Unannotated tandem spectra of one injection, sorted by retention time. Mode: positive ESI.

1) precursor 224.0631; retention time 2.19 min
mass	RelativeIntensity
212.857	25
209.012	100
73.903	22
65.945	25
63.057	24
58.963	28

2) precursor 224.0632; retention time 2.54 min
mass	RelativeIntensity
209.013	100
184.881	61
164.023	62
139.994	62

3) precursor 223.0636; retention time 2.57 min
mass	RelativeIntensity
209.013	100
166.201	17
116.096	14
62.003	15
61.040	15

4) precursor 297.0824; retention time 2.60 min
mass	RelativeIntensity
284.032	7
283.030	100
281.053	9
267.000	51
265.021	8
227.253	7
161.938	6
102.862	6
65.942	7
50.071	6

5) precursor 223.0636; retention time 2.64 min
mass	RelativeIntensity
209.013	100
151.039	18
115.955	20
72.969	18
66.978	18

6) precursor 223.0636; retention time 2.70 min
mass	RelativeIntensity
209.013	68
173.521	100
144.663	14
108.460	15
70.050	15
69.113	14
68.951	14
58.201	16
55.731	14

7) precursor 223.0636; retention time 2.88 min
mass	RelativeIntensity
180.818	76
163.873	67
149.024	63
125.153	83
91.058	100
87.058	58
52.914	69

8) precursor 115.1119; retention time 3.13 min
mass	RelativeIntensity
109.987	5
108.959	19
96.996	10
95.017	15
92.058	7
91.058	100
90.948	32
90.946	5
81.001	10
80.006	4
66.886	6

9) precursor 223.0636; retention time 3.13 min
mass	RelativeIntensity
215.785	22
209.014	96
173.526	100
156.575	21
146.266	22
136.519	26
116.682	23
95.051	19
85.536	21
60.542	21
56.878	23
50.626	18

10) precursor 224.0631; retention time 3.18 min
mass	RelativeIntensity
209.013	100
148.136	51
122.914	56
121.047	48
104.895	56

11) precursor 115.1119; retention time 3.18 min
mass	RelativeIntensity
96.996	10
95.017	10
93.037	5
91.058	100
90.948	24
81.001	6
64.072	5

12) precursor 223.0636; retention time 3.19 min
mass	RelativeIntensity
218.938	24
209.013	100
155.976	39
154.001	27
80.080	25
67.887	23
63.016	23
57.063	26

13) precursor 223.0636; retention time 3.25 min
mass	RelativeIntensity
209.013	100
109.987	22
95.058	27
91.011	23

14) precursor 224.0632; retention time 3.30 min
mass	RelativeIntensity
218.706	11
209.014	47
173.526	100
173.517	31
121.999	9
108.252	11
102.597	10
87.528	14
80.732	11
78.643	10
76.827	10
63.218	10
58.916	12
57.301	11

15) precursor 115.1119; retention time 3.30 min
mass	RelativeIntensity
108.959	7
96.996	22
95.017	9
92.058	5
91.058	100
90.948	31
81.001	6
65.909	4

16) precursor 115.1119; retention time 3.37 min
mass	RelativeIntensity
108.959	6
96.996	9
95.017	12
92.058	5
91.058	100
90.949	24
81.001	10
65.924	5

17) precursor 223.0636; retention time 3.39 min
mass	RelativeIntensity
209.013	100
209.003	21
185.800	27
168.877	26
149.025	24
97.007	26
76.939	26
75.885	25

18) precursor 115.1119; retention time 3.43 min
mass	RelativeIntensity
108.959	6
96.996	7
95.016	12
91.058	100
90.949	33
88.123	5
81.001	9

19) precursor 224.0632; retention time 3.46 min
mass	RelativeIntensity
209.013	100
196.239	44
123.059	42
82.998	46
56.941	41

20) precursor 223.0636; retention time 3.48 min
mass	RelativeIntensity
209.013	100
166.946	17
119.959	16
81.079	17
56.950	18

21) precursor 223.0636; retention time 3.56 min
mass	RelativeIntensity
209.013	57
178.761	14
173.523	100
164.172	13
160.340	13
127.642	13
116.204	14
94.846	13
80.612	13
77.818	15
71.839	12
55.428	12
51.295	13

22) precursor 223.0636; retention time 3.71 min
mass	RelativeIntensity
209.013	100
183.795	18
162.015	17
141.819	17
50.911	16

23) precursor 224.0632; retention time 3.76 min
mass	RelativeIntensity
209.012	18
183.673	15
173.520	100
94.027	18
67.567	14
67.271	13
56.734	14
55.912	14

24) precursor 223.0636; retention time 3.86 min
mass	RelativeIntensity
209.012	100
121.112	54
114.963	50
75.992	70
55.004	53

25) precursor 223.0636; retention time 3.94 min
mass	RelativeIntensity
209.013	100
159.969	24
149.025	26
136.955	24
117.892	28
97.018	24
90.115	23
89.928	27
89.023	24
75.109	20

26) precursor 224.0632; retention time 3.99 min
mass	RelativeIntensity
209.013	100
104.073	55
58.046	61
57.993	62
50.907	59

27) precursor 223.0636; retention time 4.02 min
mass	RelativeIntensity
209.013	82
182.553	19
173.521	100
168.392	18
154.845	23
116.320	22
98.411	18
83.754	19
74.703	20
60.663	20
60.518	20
51.966	19

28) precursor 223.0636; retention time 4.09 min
mass	RelativeIntensity
209.013	100
183.991	85
176.902	81
112.144	79
105.066	84
92.993	86
65.908	81

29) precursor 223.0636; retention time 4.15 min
mass	RelativeIntensity
212.005	71
209.013	100
112.846	73
91.028	68
55.963	58

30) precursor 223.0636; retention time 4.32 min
mass	RelativeIntensity
209.013	12
195.253	8
173.523	100
164.108	8
102.532	7
87.568	8
85.686	7
75.442	8
72.130	7
71.324	8
66.352	8
57.377	8
54.200	7
53.768	7

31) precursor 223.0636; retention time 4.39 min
mass	RelativeIntensity
209.014	98
149.024	100
103.880	89
74.890	75

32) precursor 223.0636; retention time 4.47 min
mass	RelativeIntensity
220.257	22
209.013	31
197.429	25
190.378	32
174.895	25
173.526	100
173.517	51
74.516	26
63.720	23
63.146	28
58.229	22

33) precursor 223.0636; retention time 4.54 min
mass	RelativeIntensity
205.822	33
204.517	34
173.527	98
173.518	100
81.195	32
75.809	28
75.130	30
67.820	29
53.219	33
52.788	30
51.919	28

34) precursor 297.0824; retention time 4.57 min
mass	RelativeIntensity
283.031	100
267.001	16
196.081	15
166.796	16
133.968	16
114.970	16
89.103	15
70.097	14
60.946	14

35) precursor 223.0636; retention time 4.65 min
mass	RelativeIntensity
209.013	17
205.427	13
199.300	15
173.524	100
164.345	14
142.517	16
131.358	12
93.252	13
91.730	14
75.451	14
71.159	13
70.477	13
59.378	14
58.242	13
56.104	13

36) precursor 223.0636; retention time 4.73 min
mass	RelativeIntensity
209.013	100
149.189	72
149.136	76
102.062	75

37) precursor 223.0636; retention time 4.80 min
mass	RelativeIntensity
165.120	89
132.845	91
119.844	97
84.960	100
78.008	89

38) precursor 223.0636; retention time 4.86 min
mass	RelativeIntensity
195.137	100
172.067	86
139.170	91
139.051	84
129.889	81
117.071	86
74.001	97

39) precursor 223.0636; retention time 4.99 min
mass	RelativeIntensity
209.013	87
190.200	64
149.024	65
84.960	100

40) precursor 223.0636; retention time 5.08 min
mass	RelativeIntensity
212.247	16
209.012	22
164.840	16
155.858	15
144.032	17
89.891	14
87.008	16
84.960	100
84.958	15
51.934	15

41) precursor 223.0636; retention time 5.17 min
mass	RelativeIntensity
209.013	100
207.959	83
169.053	90
149.024	86
106.081	92

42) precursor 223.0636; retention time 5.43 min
mass	RelativeIntensity
220.372	14
173.524	100
154.689	13
115.023	13
101.362	13
87.690	14
82.215	12
73.620	13
65.139	12
56.020	11
55.512	13
51.601	13

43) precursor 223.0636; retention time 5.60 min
mass	RelativeIntensity
178.246	24
173.527	100
173.518	71
122.144	26
92.992	24
75.622	22
63.244	18
62.248	19
55.137	23
53.671	21
53.241	21

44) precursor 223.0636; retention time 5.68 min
mass	RelativeIntensity
175.036	100
109.032	98
75.087	94
55.978	93

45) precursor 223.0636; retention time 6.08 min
mass	RelativeIntensity
173.526	100
167.658	26
159.065	27
155.976	26
137.673	26
130.773	27
130.348	28
101.446	24
89.645	28
84.960	56
70.859	24
58.523	25
53.108	27
52.475	23

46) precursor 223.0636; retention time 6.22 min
mass	RelativeIntensity
213.751	27
119.135	26
111.087	28
84.960	100

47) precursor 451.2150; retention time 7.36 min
mass	RelativeIntensity
451.216	100
393.210	52
390.385	3
378.204	3
377.904	3
304.211	3
282.148	3
215.069	3
150.948	3
123.118	3
112.060	3

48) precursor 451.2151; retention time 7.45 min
mass	RelativeIntensity
451.220	100
342.269	72
323.121	54
242.013	52
202.108	84
117.983	52
87.014	58
67.092	57
62.949	51
55.016	47

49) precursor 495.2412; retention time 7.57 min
mass	RelativeIntensity
495.242	100
440.815	2
437.236	34
321.927	2
202.108	5
174.824	3
123.977	2
102.092	2
80.949	2
69.084	2
67.054	2

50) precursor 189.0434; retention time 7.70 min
mass	RelativeIntensity
151.827	8
91.014	8
84.960	100
78.029	9

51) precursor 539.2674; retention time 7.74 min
mass	RelativeIntensity
539.268	100
502.175	2
481.261	26
289.290	2
253.737	3
123.118	3
121.917	3
69.983	2
63.001	2
59.082	2

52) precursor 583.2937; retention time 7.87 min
mass	RelativeIntensity
583.295	100
525.288	27
514.438	3
490.727	3
460.502	3
376.773	3
340.081	3
194.132	2
186.921	2
83.065	2
58.954	2

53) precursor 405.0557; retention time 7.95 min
mass	RelativeIntensity
243.024	12
225.014	100
202.108	23
145.050	14
123.118	14
102.092	6
84.082	8
81.071	6

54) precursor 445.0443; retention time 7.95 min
mass	RelativeIntensity
353.036	8
338.998	10
335.025	9
255.018	20
237.007	100
227.024	3
218.997	44
211.030	7
209.014	4
202.108	16
200.987	3
193.019	4
145.051	8
123.117	14
84.082	9
81.071	6

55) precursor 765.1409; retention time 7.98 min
mass	RelativeIntensity
405.059	14
278.304	3
243.025	6
226.018	3
225.014	100
181.026	3

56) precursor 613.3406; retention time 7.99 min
mass	RelativeIntensity
613.341	100
480.810	1
208.879	1

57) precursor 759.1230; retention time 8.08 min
mass	RelativeIntensity
417.051	6
399.039	35
389.055	24
381.031	19
371.044	58
355.052	13
353.034	50
335.025	7
327.054	39
309.044	23
273.029	9
255.018	97
237.007	100
218.998	21
211.028	86
193.017	66
175.008	16
163.039	40

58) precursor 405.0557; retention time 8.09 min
mass	RelativeIntensity
225.014	100
202.108	26
145.051	14
123.118	19
102.092	11
84.082	16
81.071	11

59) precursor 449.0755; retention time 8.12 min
mass	RelativeIntensity
255.019	15
222.990	14
202.108	100
163.040	54
145.050	52
123.118	58
117.985	14
117.883	16
102.046	12
85.095	13
81.071	51
71.087	12

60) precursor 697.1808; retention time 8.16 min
mass	RelativeIntensity
624.432	48
516.328	47
421.879	55
355.109	100
337.098	68
324.843	44
293.072	51
275.958	45
272.270	42
55.914	43

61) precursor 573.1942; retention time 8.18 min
mass	RelativeIntensity
573.196	100
354.369	6
272.236	6
202.108	11
123.118	9
106.975	5

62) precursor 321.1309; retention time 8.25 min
mass	RelativeIntensity
321.131	100
227.944	3
202.109	7
145.050	12
123.117	7
99.045	4
84.081	6
81.070	7

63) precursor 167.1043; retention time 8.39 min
mass	RelativeIntensity
107.001	4
106.964	4
104.949	15
102.971	12
90.948	4
88.991	4
84.960	100

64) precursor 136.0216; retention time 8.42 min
mass	RelativeIntensity
136.022	100
125.012	9
121.017	6
120.981	20
116.987	2
109.011	18
107.002	29
102.971	26
95.050	5
92.986	2
91.055	9
90.948	2
89.963	5
88.992	6
84.960	50

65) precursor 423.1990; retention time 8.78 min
mass	RelativeIntensity
423.203	100
307.195	20
246.949	18
240.908	22
202.109	40
145.050	27
123.118	26
73.046	21
52.895	20

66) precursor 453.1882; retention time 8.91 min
mass	RelativeIntensity
453.188	100
434.529	3
342.193	3
320.672	3
248.788	3
237.255	3
207.226	3
202.109	5
151.056	3
123.118	4
110.067	3
90.977	3

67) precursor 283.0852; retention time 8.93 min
mass	RelativeIntensity
264.849	12
211.137	18
163.113	18
135.117	11
135.101	15
134.098	100
114.962	17
84.960	11
67.019	10

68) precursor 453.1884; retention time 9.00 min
mass	RelativeIntensity
453.188	100
346.236	4
260.867	3
204.116	3
202.108	8
195.061	3
123.117	4
85.067	3
76.873	3
68.005	3
52.902	3

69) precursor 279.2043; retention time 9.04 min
mass	RelativeIntensity
279.206	14
261.734	3
220.832	3
219.057	31
201.047	4
161.939	4
158.929	10
149.023	100
117.071	4
84.961	28
80.949	14

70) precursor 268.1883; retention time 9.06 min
mass	RelativeIntensity
229.815	23
133.066	100
122.904	23
113.947	23
105.070	26
91.871	25
80.998	24

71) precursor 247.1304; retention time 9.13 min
mass	RelativeIntensity
185.165	12
182.091	11
176.940	46
158.929	58
126.050	12
111.003	14
95.876	11
84.960	100

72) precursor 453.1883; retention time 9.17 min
mass	RelativeIntensity
453.188	100
399.282	2
379.463	3
304.806	3
213.780	3
185.897	3
176.791	3
163.924	3
116.148	2
64.948	2
54.037	3

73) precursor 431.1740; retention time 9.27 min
mass	RelativeIntensity
419.174	73
409.191	25
401.167	14
392.796	4
392.185	5
391.180	100
389.166	6
385.171	7
374.174	4
373.169	71
355.162	18
202.109	8
158.965	8
123.118	4
98.976	5
90.977	21
84.960	24
84.081	6

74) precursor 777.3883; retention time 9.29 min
mass	RelativeIntensity
449.185	12
437.185	15
433.190	8
431.174	6
420.178	8
419.174	100
409.190	7
403.179	4
401.164	20
391.179	18
389.163	6
385.169	7
373.169	11

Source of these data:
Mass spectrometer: Thermo Fusion
Material: metabolite standards
Run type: standard
Dataset: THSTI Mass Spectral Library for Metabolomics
